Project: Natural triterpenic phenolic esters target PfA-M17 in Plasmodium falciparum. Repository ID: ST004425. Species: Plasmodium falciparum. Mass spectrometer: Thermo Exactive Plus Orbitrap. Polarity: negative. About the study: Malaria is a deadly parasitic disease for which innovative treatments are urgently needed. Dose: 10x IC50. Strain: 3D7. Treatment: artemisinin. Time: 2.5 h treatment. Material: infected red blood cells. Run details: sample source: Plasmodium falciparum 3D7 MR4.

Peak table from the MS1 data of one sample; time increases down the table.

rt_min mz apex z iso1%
22.09 570.523 7.2e5 - -
22.14 411.360 3.4e6 1 26
22.14 447.337 9.5e5 1 27
22.15 430.329 6.1e5 1 21
22.16 387.324 8.9e5 - -
22.19 483.381 1.3e6 1 30
22.20 469.439 6.2e5 1 32
22.22 599.322 9.0e5 1 29
22.27 341.282 4.9e5 1 20
22.28 469.402 2.1e6 1 29
22.30 455.314 6.1e5 1 28
22.31 326.271 3.3e6 1 21
22.32 524.301 7.1e5 1 26
22.33 448.308 4.7e6 1 28
22.33 526.460 1.7e6 1 31
22.33 511.305 1.0e6 1 25
22.33 424.264 6.1e5 1 31
22.38 441.335 3.0e6 1 26
22.38 469.366 2.3e6 1 27
22.38 397.308 1.4e6 1 24
22.38 445.322 8.0e5 1 27
22.40 386.292 6.4e5 1 21
22.42 354.266 1.0e6 1 24
22.42 374.307 9.5e5 1 26
22.44 466.366 5.7e5 - -
